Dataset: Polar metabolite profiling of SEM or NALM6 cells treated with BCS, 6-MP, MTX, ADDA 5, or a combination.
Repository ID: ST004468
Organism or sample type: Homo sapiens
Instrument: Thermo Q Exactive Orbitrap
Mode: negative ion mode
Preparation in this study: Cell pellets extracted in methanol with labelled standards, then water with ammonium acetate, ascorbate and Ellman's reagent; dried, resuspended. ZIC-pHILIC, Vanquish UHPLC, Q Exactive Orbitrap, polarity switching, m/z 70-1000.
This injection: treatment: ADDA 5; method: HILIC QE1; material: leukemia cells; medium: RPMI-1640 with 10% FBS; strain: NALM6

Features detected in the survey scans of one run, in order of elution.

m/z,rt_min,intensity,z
174.017,11.79,6.9e5,-
103.004,11.79,6.9e5,-
76.988,11.79,4.7e5,-
197.003,11.79,4.1e5,-
154.011,11.82,2.4e6,-
154.014,11.90,4.5e6,-
257.982,11.90,1.5e6,1
245.972,11.90,1.2e6,1
168.013,11.90,4.0e5,-
154.010,11.92,1.5e6,-
168.984,11.92,6.8e5,-
175.025,11.95,5.6e6,1
169.992,11.95,3.5e6,1
306.986,11.95,3.5e6,1
136.994,11.95,3.1e6,-
138.020,11.95,2.6e6,-
108.992,11.95,2.6e6,-
458.903,11.95,2.3e6,1
139.994,11.95,2.1e6,-
125.007,11.95,2.0e6,-
335.017,11.95,2.0e6,1
135.986,11.95,1.8e6,-
110.991,11.95,1.6e6,1
155.018,11.95,1.4e6,-
122.991,11.95,1.3e6,1
172.025,11.95,1.2e6,-
364.991,11.95,1.1e6,-
481.978,11.95,1.0e6,-
151.994,11.95,9.3e5,-
335.063,11.95,8.9e5,1
319.031,11.95,7.2e5,-
185.987,11.95,6.7e5,-
198.986,11.95,6.3e5,-
337.042,11.95,5.8e5,-
382.966,11.95,5.8e5,1
255.233,11.95,5.7e5,-
548.993,11.95,5.2e5,1
474.898,11.95,5.1e5,1
502.879,11.95,5.0e5,1
126.986,11.95,4.8e5,-
107.991,11.95,4.6e5,-
461.059,11.95,4.5e5,-
181.992,11.95,4.5e5,1
410.961,11.95,4.5e5,1
381.049,11.95,4.3e5,1
154.994,11.95,4.2e5,-
154.947,11.95,4.2e5,-
107.996,11.95,4.2e5,-
390.069,11.95,4.2e5,-
138.002,11.95,4.1e5,-
396.961,12.06,6.8e5,-
366.971,12.06,4.8e5,-
147.030,12.09,4.7e6,1
88.988,12.09,2.5e6,-
105.019,12.09,2.4e6,1
101.025,12.09,2.1e6,-
80.965,12.09,1.5e6,-
99.009,12.09,1.5e6,-
89.025,12.09,1.2e6,-
129.031,12.09,1.2e6,-
117.019,12.09,1.1e6,-
75.009,12.09,9.1e5,-
152.989,12.09,8.1e5,-
166.015,12.09,7.9e5,1
96.970,12.09,7.2e5,-
76.970,12.09,5.2e5,-
83.025,12.09,4.8e5,-
85.030,12.09,4.8e5,-
161.009,12.09,4.4e5,-
86.025,12.09,4.1e5,-
98.025,12.09,4.1e5,-
100.041,12.09,4.0e5,-
154.013,12.12,7.5e6,1
128.035,12.12,4.3e6,1
135.030,12.12,4.0e6,-
127.004,12.12,2.1e6,1
136.041,12.12,1.0e6,1
110.025,12.12,9.8e5,-
103.004,12.12,6.9e5,-
174.017,12.12,6.1e5,-
126.020,12.12,5.0e5,-
306.986,12.14,1.8e6,-
335.017,12.14,1.4e6,-
255.233,12.14,4.3e5,-
128.035,12.25,3.8e6,-
135.030,12.25,3.7e6,-
129.019,12.25,2.9e6,-
127.004,12.25,1.8e6,-
138.020,12.25,1.4e6,1
101.025,12.25,9.8e5,1
110.025,12.25,8.0e5,1
99.009,12.25,7.3e5,-
165.041,12.25,5.3e5,-
122.025,12.25,5.0e5,-
109.041,12.25,4.4e5,-
117.986,12.28,9.8e5,-
396.961,12.30,5.3e5,-
394.966,12.31,6.9e6,-
154.015,12.31,5.1e6,-
94.981,12.31,3.8e6,-
